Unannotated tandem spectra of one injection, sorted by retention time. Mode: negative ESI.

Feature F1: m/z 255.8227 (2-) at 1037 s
[255.8227 2.2]
[219.8455 100.0]
[218.1245 2.4]
[112.9847 2.2]

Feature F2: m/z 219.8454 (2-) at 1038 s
[219.8455 100.0]
[202.8866 1.5]
[201.8803 1.0]
[201.8349 1.9]
[187.8881 1.2]
[184.8765 0.9]
[177.9038 0.5]
[161.8567 0.7]
[160.8922 0.7]
[160.8416 24.0]
[159.8936 2.4]
[158.8858 1.3]
[143.8986 1.2]
[129.8665 2.3]
[60.9435 1.1]

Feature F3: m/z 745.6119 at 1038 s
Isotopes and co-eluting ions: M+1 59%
[701.4357 42.8]
[281.2504 72.0]
[260.0752 33.5]
[169.9657 35.4]
[152.9960 36.4]
[60.9436 100.0]

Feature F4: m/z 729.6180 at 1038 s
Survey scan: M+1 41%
[701.8231 47.4]
[401.2478 39.5]
[366.8990 43.6]
[304.9561 44.4]
[82.8839 49.7]
[60.9413 100.0]

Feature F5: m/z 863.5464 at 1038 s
[701.8458 100.0]
[608.7645 47.7]
[213.0141 90.1]
[158.8616 42.3]
[125.0937 42.3]
[95.9964 44.9]
[60.9453 49.4]
[60.9423 74.0]

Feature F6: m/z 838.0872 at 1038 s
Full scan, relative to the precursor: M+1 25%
[838.0814 100.0]
[701.9078 43.6]
[75.9862 30.3]
[60.9421 64.1]
[60.9387 62.1]

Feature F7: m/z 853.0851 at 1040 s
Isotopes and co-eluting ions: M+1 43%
[853.0914 100.0]
[787.7765 10.2]
[701.8005 13.9]
[701.6713 12.0]
[629.2196 10.0]
[512.8832 10.5]
[490.1714 8.7]
[332.9846 9.2]
[213.0145 19.1]
[199.0997 9.2]
[76.1109 8.8]
[60.9427 28.6]

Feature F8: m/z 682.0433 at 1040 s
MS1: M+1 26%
[682.0439 47.1]
[650.0537 12.8]
[543.0485 4.3]
[485.4378 3.9]
[453.0338 100.0]
[257.0250 3.8]
[229.0089 5.3]
[213.0147 37.2]
[148.1574 3.6]
[148.0356 3.8]
[143.0105 19.0]
[135.9866 4.0]
[105.0477 4.0]
[83.0493 4.3]
[60.9416 10.3]

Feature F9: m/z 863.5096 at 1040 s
[702.6747 49.0]
[624.8854 28.7]
[520.5336 36.3]
[308.8792 31.5]
[301.7036 100.0]
[213.0146 84.5]
[63.0431 27.2]
[60.9457 58.9]
[60.9423 56.7]

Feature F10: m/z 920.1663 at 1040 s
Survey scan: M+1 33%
[920.1537 100.0]
[701.9878 64.1]
[107.0619 52.9]
[67.0594 58.0]

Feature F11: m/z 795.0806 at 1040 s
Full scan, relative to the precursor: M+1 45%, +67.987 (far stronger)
[795.0850 100.0]
[702.0161 81.4]
[213.0147 52.6]
[203.0990 46.8]
[177.0563 44.2]
[60.9415 63.1]
[60.9385 77.1]

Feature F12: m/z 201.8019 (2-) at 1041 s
[219.8456 3.5]
[201.8020 77.2]
[166.8328 30.0]
[164.8357 100.0]
[159.8933 44.5]
[158.8928 2.1]
[141.8673 2.7]

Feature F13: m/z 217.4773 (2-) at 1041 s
[197.0037 5.6]
[184.8898 2.9]
[184.8584 6.0]
[176.9972 4.9]
[172.9923 28.6]
[172.8677 3.3]
[159.8596 30.6]
[158.8463 7.6]
[156.8946 11.1]
[155.8864 5.0]
[145.0268 16.0]
[140.8994 7.3]
[128.9964 2.6]
[128.8774 8.3]
[127.8695 100.0]
[125.8725 4.1]
[115.9202 2.7]
[73.6324 2.3]
[68.9947 3.7]
[61.9873 2.6]
[60.6269 3.1]
[60.6240 2.7]

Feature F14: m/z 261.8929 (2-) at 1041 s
[261.8928 56.5]
[246.8691 46.1]
[243.8080 12.2]
[242.9183 21.1]
[228.9031 23.9]
[225.8359 6.0]
[225.7980 8.0]
[224.9076 11.1]
[223.8394 23.4]
[220.8528 10.3]
[219.8453 100.0]
[210.8918 11.7]
[202.8878 9.1]
[184.8752 5.4]
[162.8390 6.4]
[160.8416 73.1]
[153.8681 13.2]
[136.9405 2.2]
[99.9248 9.7]
[99.3918 2.1]
[60.9433 6.7]
[53.7968 2.1]

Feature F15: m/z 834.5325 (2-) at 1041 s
[701.5781 26.0]
[373.7433 19.7]
[341.7835 20.2]
[301.6586 34.7]
[283.2649 100.0]
[179.2434 20.1]
[152.9951 59.8]
[126.9621 18.3]
[109.4293 18.5]
[80.0548 16.9]
[78.9579 39.2]
[66.7598 17.6]
[65.4337 16.9]
[60.9404 59.0]
[60.9371 20.6]
[59.8151 18.8]

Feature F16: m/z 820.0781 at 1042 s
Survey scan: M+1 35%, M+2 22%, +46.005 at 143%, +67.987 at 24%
[820.0744 100.0]
[545.0390 11.5]
[356.3664 12.8]
[215.9100 94.9]
[202.0956 12.8]
[201.0780 9.8]
[167.9352 10.1]
[81.1110 10.8]

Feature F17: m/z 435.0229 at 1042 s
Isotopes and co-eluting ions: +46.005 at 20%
[435.0233 100.0]
[415.0157 2.1]
[404.7748 0.6]
[395.0031 0.8]
[374.9889 0.7]
[367.0136 0.6]
[349.3127 0.6]
[347.0127 2.5]
[327.0078 2.8]
[309.3235 0.5]
[249.8597 0.6]
[215.2455 7.7]
[118.0403 0.6]
[113.9710 0.7]
[76.9103 0.5]

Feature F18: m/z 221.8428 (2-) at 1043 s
[221.8425 100.0]
[219.8447 0.9]
[218.9927 1.7]
[204.8833 1.2]
[203.8733 0.6]
[203.8316 3.1]
[189.8881 0.7]
[186.8724 1.3]
[184.8748 0.7]
[177.0344 0.7]
[176.8371 4.4]
[162.8922 0.7]
[162.8386 28.2]
[161.8932 2.3]
[160.8855 1.0]
[154.9916 0.6]
[147.9019 0.8]
[145.8985 1.2]
[121.0285 1.5]
[118.8988 1.5]
[99.9248 1.1]
[60.5938 0.7]

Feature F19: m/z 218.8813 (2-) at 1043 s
[201.8339 19.2]
[198.9999 47.8]
[198.9811 34.9]
[190.9917 23.0]
[186.8877 11.2]
[178.9922 29.4]
[175.0366 16.5]
[174.9897 55.2]
[170.9868 26.9]
[160.8418 100.0]
[159.8931 13.4]
[158.8934 29.9]
[157.8848 14.8]
[154.9916 16.3]
[152.9952 10.5]
[142.8974 15.8]
[132.9897 15.0]
[129.8658 12.9]
[102.5633 6.3]
[91.6928 7.5]
[61.9873 7.3]
[60.5917 11.4]

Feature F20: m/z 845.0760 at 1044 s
[845.0698 100.0]
[749.3749 35.4]
[732.3643 39.5]
[695.2423 41.1]
[202.8771 36.4]
[62.9563 31.2]

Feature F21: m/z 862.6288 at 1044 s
[522.0250 34.8]
[435.0260 38.8]
[364.9700 37.2]
[213.0141 100.0]
[160.1854 28.0]
[138.9446 27.8]
[117.8522 33.9]

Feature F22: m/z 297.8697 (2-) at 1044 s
[301.7046 2.4]
[297.8694 2.6]
[261.8928 100.0]
[260.8850 29.0]
[246.8690 19.0]
[242.9183 4.4]
[228.9033 3.4]
[219.8454 44.8]
[215.5278 17.8]
[210.8920 2.9]
[202.8865 2.2]
[183.0117 2.2]
[125.8729 2.4]
[112.9846 2.7]
[68.9949 2.3]
[60.8165 2.2]

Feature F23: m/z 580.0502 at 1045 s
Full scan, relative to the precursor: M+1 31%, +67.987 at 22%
[580.0504 100.0]
[560.0399 1.4]
[559.0356 1.2]
[491.0455 1.8]
[454.7420 0.7]
[367.0354 8.8]
[197.0675 0.7]
[164.1976 0.6]
[92.0018 0.7]
[57.0870 0.6]

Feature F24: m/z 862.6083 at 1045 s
[401.6542 54.9]
[213.0148 100.0]
[207.1817 56.2]
[69.0001 55.2]
[64.9484 54.5]

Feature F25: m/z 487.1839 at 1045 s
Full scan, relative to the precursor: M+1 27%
[487.1837 56.4]
[446.9868 6.3]
[259.1067 100.0]
[219.0762 22.2]
[216.9869 6.0]
[215.2006 5.4]
[173.0580 9.2]
[73.0397 70.0]
[71.9938 6.4]
[59.9125 5.3]

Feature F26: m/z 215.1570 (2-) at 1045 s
[219.0824 5.8]
[219.0578 4.0]
[197.1187 4.2]
[195.0062 5.5]
[194.9877 23.3]
[182.8587 25.2]
[170.8710 4.3]
[167.9829 2.4]
[167.0080 2.6]
[166.9921 14.1]
[159.0424 5.5]
[157.8624 29.3]
[153.1279 5.0]
[128.9954 9.2]
[127.8693 2.5]
[126.8807 8.3]
[125.8725 100.0]
[122.8929 2.7]
[116.9948 3.7]
[106.2852 2.4]
[78.9178 2.6]
[60.5887 4.9]

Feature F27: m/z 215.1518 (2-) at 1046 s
[219.0990 3.2]
[219.0733 5.7]
[197.1182 3.7]
[195.0068 4.1]
[194.9881 19.8]
[182.8593 24.1]
[170.8704 4.4]
[166.9927 12.7]
[165.3102 2.0]
[164.9947 2.1]
[159.0425 4.1]
[157.8627 29.6]
[153.1277 3.2]
[128.9952 4.1]
[127.8700 2.5]
[126.8801 6.8]
[125.8725 100.0]
[122.8935 3.8]
[116.9951 2.4]
[61.9873 2.4]
[60.5886 3.1]

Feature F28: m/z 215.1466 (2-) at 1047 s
[219.0998 2.7]
[219.0663 5.2]
[197.1174 2.4]
[195.0063 5.6]
[194.9881 21.7]
[182.8594 23.1]
[171.1019 3.4]
[170.8713 3.7]
[167.0080 2.6]
[166.9926 13.3]
[159.0425 5.4]
[157.8628 32.5]
[153.1273 3.5]
[150.5522 2.6]
[131.1011 2.3]
[128.9953 5.9]
[126.8804 6.9]
[125.8725 100.0]
[122.8941 2.8]
[116.9952 3.9]
[60.9414 3.2]
[53.8757 2.3]

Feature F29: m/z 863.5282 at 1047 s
[786.9509 30.0]
[301.7006 38.4]
[270.9984 28.0]
[218.1096 100.0]
[218.0836 70.1]
[213.0146 93.5]

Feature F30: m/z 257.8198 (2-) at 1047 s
[257.8194 3.3]
[221.8425 100.0]
[219.8455 45.2]
[217.3773 4.3]
[203.8317 2.3]

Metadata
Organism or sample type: Danio rerio
Acquired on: Thermo Q Exactive HF-X Orbitrap
Study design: Lipidomics of skeletal muscle from zebrafish lacking Tango2, a gene mutated in human episodic rhabdomyolysis, compared with wild-type siblings. The study asks how Tango2 deficiency alters glycerolipid composition at the basal state.
Run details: time: 4 weeks; material: muscle; genotype: wild type; method: reversed phase C18, positive/negative switching, lipidomics; chromatography: Reversed phase; ACQUITY UPLC BEH C18 (100 x 2.1mm,1.7um)
Study: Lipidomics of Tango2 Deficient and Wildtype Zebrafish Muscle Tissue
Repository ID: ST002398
